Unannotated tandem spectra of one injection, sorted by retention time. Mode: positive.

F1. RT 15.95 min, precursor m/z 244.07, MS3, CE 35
   ProductMz    abundance
    130.0129           14
    147.0419          100
    226.1123           13
    227.0819           65

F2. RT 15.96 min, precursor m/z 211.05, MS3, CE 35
   ProductMz    abundance
    167.2192            6
    183.1088          100

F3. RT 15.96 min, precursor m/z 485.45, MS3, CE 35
   ProductMz    abundance
    205.1705            4
    226.3334           10
    293.9820           14
    321.1283           17
    339.3184            7
    357.1313            7
    370.1678           39
    450.5291            8
    451.4020           19
    467.1862           12
    468.4015          100

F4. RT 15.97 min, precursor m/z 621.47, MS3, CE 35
   ProductMz    abundance
    264.9851           30
    328.2600           30
    452.1700           18
    474.3494           40
    585.6217          100
    603.6364           33

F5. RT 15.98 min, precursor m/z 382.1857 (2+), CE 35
   ProductMz    abundance
    147.9770            6
    201.0838           29
    229.0694           28
    279.3040            3
    312.1599            5
    326.1893            6
    339.5651            3
    340.2248            9
    359.2579            3
    364.4251           11
    373.2264           83
    389.2665            4
    406.3073           16
    485.4577            3
    535.4009          100
    596.3995            9
    598.3762            3
    599.5305            4
    616.3141           36

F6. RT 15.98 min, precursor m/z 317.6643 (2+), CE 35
   ProductMz    abundance
    201.1273           28
    229.0277           51
    270.7845            4
    294.7342           11
    308.9149           29
    406.2663          100
    485.3575           13

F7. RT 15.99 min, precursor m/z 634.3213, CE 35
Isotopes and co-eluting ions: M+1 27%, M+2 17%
   ProductMz    abundance
    222.0707            5
    260.2028           22
    261.1999            8
    278.1170           34
    339.1030           10
    357.1663           23
    371.0682            7
    389.3940            3
    406.3796           66
    450.1856            4
    467.4009           32
    468.2516           13
    485.4755          100
    487.3375            5
    519.2913           70
    547.5674            3
    584.4554            4
    599.3188           21
    614.1486            5
    616.3234           43
    617.4293           30

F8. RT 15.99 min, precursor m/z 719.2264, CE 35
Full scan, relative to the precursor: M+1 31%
   ProductMz    abundance
    259.1450            4
    276.1260            8
    328.2562            4
    345.3962            4
    346.2750           13
    443.4157            8
    474.2673           40
    568.5059           10
    572.2014            8
    586.3918            9
    603.2753           10
    604.4840            4
    621.3831          100
    683.3190            6
    684.3417           15
    701.1735           14
    702.4581            4

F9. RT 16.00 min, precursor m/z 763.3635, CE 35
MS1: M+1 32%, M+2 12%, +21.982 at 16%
   ProductMz    abundance
    357.2030            9
    358.1811           12
    388.3242           11
    389.3139           11
    407.2220           11
    450.3889            8
    485.3694           41
    519.3320           20
    535.3460           27
    540.6281            8
    578.5323            7
    596.4548           21
    598.6437           18
    599.4565           38
    614.4526           20
    616.5457           39
    648.3684           63
    665.3825           46
    726.9936            9
    728.3261            8
    745.4194          100
    746.3941           25

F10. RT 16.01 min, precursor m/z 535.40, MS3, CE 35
   ProductMz    abundance
    222.1966            8
    239.1831           19
    240.2003           21
    242.9918           11
    257.2189           11
    260.2014            8
    352.1988            4
    370.4058           12
    371.4286            7
    372.1979            7
    388.5562           23
    389.2258          100
    390.2748           11
    406.3529           10
    407.2172           44
    499.4083            4
    500.3017            4
    517.2988           29
    518.3626           32

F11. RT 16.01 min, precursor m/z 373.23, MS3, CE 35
   ProductMz    abundance
    147.2343            6
    148.0652           11
    162.3447            5
    201.2762            5
    227.0210            5
    228.9605            6
    260.1294            9
    278.0344           34
    312.2451           23
    317.7216            8
    325.9549           24
    329.7097            4
    340.0295          100
    341.2842            8
    355.5053           19
    359.1354            9
    364.4013           40

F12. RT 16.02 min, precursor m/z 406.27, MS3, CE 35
   ProductMz    abundance
    222.2842            3
    239.2741           19
    240.2494           17
    243.0542            6
    257.1657           13
    260.1242           96
    261.1518           67
    278.1503          100
    371.3211            6
    388.2911            7
    389.2644           26

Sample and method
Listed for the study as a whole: food metagenome, blank sample
Mass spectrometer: LTQ-FT (Thermo Fisher Scientific)
Run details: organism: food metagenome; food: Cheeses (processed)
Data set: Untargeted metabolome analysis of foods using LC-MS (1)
